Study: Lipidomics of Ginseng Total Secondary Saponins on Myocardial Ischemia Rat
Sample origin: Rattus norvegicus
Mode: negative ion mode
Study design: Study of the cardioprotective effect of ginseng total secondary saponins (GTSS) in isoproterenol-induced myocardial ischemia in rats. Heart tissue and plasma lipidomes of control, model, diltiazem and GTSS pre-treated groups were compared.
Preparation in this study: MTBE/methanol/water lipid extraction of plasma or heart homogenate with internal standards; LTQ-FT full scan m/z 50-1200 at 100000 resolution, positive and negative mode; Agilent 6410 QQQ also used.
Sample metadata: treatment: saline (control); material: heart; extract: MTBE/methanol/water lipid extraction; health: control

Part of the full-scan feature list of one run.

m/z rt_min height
807.537 12.93 3.0e4
730.538 12.93 2.1e4
794.569 12.94 2.8e5
962.678 12.94 9.5e4
416.308 12.94 2.2e4
832.604 12.96 2.6e6
416.303 12.96 1.0e5
900.593 12.96 7.5e4
756.554 12.96 5.2e4
772.584 12.96 1.6e4
862.556 12.96 1.5e4
401.813 12.97 2.9e4
803.626 12.99 7.2e5
858.621 12.99 1.7e5
1185.686 12.99 6.0e4
871.614 12.99 4.9e4
1185.733 13.01 3.7e5
855.657 13.01 2.5e5
923.646 13.01 1.6e4
829.642 13.02 3.7e5
610.540 13.02 2.2e5
592.363 13.02 2.2e4
718.538 13.04 6.6e4
564.535 13.04 2.2e4
820.584 13.04 2.1e4
842.589 13.04 1.8e4
707.525 13.04 1.6e4
636.556 13.05 1.6e5
744.552 13.07 1.3e6
812.540 13.07 8.8e4
770.568 13.09 1.2e5
846.621 13.09 8.6e4
976.693 13.09 3.7e4
884.637 13.10 2.1e4
838.556 13.10 1.5e4
792.611 13.12 2.9e4
688.587 13.12 2.4e4
1002.709 13.12 2.3e4
590.551 13.12 1.7e4
662.571 13.12 1.6e4
817.642 13.14 3.4e5
885.629 13.14 5.7e4
612.556 13.14 3.1e4
853.575 13.14 1.7e4
780.590 13.15 3.8e4
732.545 13.15 3.6e4
713.472 13.15 3.2e4
740.491 13.15 2.7e4
843.658 13.17 3.6e5
689.535 13.17 2.3e5
733.541 13.17 1.6e5
624.557 13.17 7.6e4
911.646 13.17 6.8e4
863.483 13.17 2.6e4
906.634 13.17 1.7e4
827.561 13.17 1.5e4
657.510 13.17 1.5e4
683.526 13.18 1.6e5
747.517 13.18 5.6e4
682.530 13.18 4.1e4
847.653 13.18 2.7e4
679.506 13.18 2.6e4
822.601 13.18 2.2e4
639.519 13.20 1.5e5
796.585 13.20 3.2e4
872.617 13.20 2.5e4
846.601 13.20 1.6e4
650.572 13.22 8.2e4
758.569 13.22 2.9e4
790.538 13.22 2.7e4
1016.725 13.23 9.6e4
834.622 13.23 4.7e4
1188.753 13.23 4.1e4
665.535 13.23 4.0e4
944.703 13.23 2.9e4
680.582 13.23 1.8e4
990.708 13.25 3.4e5
860.637 13.25 8.6e4
1058.696 13.25 4.1e4
1199.751 13.27 2.1e4
831.657 13.30 1.7e6
857.673 13.30 1.4e6
899.646 13.30 2.8e5
925.662 13.30 1.5e5
415.829 13.30 7.1e4
428.837 13.30 5.6e4
848.648 13.30 2.5e4
847.644 13.30 1.9e4
941.636 13.30 1.8e4
821.630 13.30 1.8e4
771.637 13.30 1.8e4
915.620 13.32 2.3e4
886.652 13.32 1.9e4
912.669 13.32 1.6e4
638.571 13.33 8.2e5
709.542 13.33 4.8e4
592.567 13.33 4.6e4
967.634 13.33 3.0e4
844.606 13.33 3.0e4
848.616 13.35 3.0e4
952.234 13.35 2.0e4
951.234 13.35 1.8e4
746.570 13.35 1.6e4
772.585 13.36 3.3e4
677.583 13.36 2.3e4
644.598 13.36 2.0e4
655.562 13.36 1.9e4
993.650 13.36 1.9e4
822.601 13.36 1.9e4
628.543 13.36 1.8e4
664.587 13.38 4.9e5
690.603 13.38 3.8e5
1004.725 13.40 9.1e4
703.598 13.40 2.6e4
618.583 13.40 2.3e4
681.577 13.40 2.2e4
798.601 13.40 2.0e4
654.558 13.41 1.7e4
871.690 13.47 6.4e4
837.590 13.47 1.8e4
845.673 13.48 1.1e6
913.661 13.48 1.8e5
422.837 13.48 4.3e4
981.649 13.48 3.7e4
929.635 13.48 2.4e4
862.665 13.48 1.6e4
835.645 13.48 1.5e4
749.587 13.48 1.5e4
652.587 13.52 1.3e5
682.598 13.54 1.6e4
632.598 13.54 1.6e4
875.685 13.54 1.5e4
678.602 13.55 4.2e5
685.542 13.55 2.8e4
717.614 13.55 1.9e4
704.619 13.55 1.9e4
1018.741 13.57 1.8e5
711.557 13.57 7.1e4
1086.729 13.57 3.2e4
708.613 13.57 3.1e4
710.561 13.57 1.8e4
695.593 13.57 1.6e4
885.706 13.64 4.3e4
914.685 13.64 2.1e4
859.689 13.66 2.1e6
927.677 13.66 2.9e5
723.502 13.66 7.0e4
429.845 13.66 5.9e4
995.666 13.66 5.7e4
943.652 13.66 3.5e4
876.681 13.66 2.0e4
429.851 13.66 1.6e4
849.661 13.68 2.3e4
872.638 13.68 2.1e4
850.632 13.68 2.1e4
666.603 13.69 3.6e5
705.614 13.71 2.8e4
800.617 13.71 2.1e4
734.591 13.71 2.0e4
620.599 13.71 1.8e4
692.618 13.73 6.5e5
731.630 13.73 3.3e4
682.590 13.73 2.6e4
683.593 13.73 2.4e4
856.688 13.73 2.2e4
646.614 13.73 2.0e4
760.607 13.74 2.4e4
709.609 13.74 2.2e4
1025.254 13.76 2.3e4
873.706 13.84 1.5e5
713.473 13.84 8.2e4
941.694 13.84 3.8e4
740.492 13.84 3.8e4
779.598 13.85 1.9e4
697.609 13.87 2.3e4
680.619 13.89 2.8e5
826.558 13.89 4.6e4
706.635 13.89 4.6e4
748.607 13.89 2.9e4
670.591 13.89 2.2e4
719.630 13.89 2.0e4
1028.770 13.91 2.6e4
710.630 13.91 1.6e4
853.577 13.93 1.7e4
978.754 13.98 2.9e4
1009.749 14.00 2.4e4
694.634 14.07 5.9e5
887.723 14.07 4.2e4
684.606 14.07 3.4e4
762.623 14.07 3.2e4
711.625 14.07 2.1e4
648.630 14.07 2.0e4
720.651 14.07 1.9e4
955.711 14.07 1.6e4
828.650 14.09 2.4e4
708.651 14.25 4.2e4
954.755 14.25 2.8e4
980.770 14.29 3.0e4
853.576 14.73 2.2e4
827.562 14.73 2.0e4
723.476 14.78 1.6e4
741.494 15.03 1.5e4
826.556 15.09 5.1e4
713.472 15.11 6.4e4
740.490 15.11 4.2e4
853.575 15.14 2.5e4
826.557 15.56 3.7e4
740.492 15.56 3.2e4
713.473 15.58 5.6e4
853.576 15.58 1.8e4
827.561 15.64 1.6e4
826.558 16.18 2.8e4
713.473 16.24 4.4e4
740.492 16.24 2.6e4
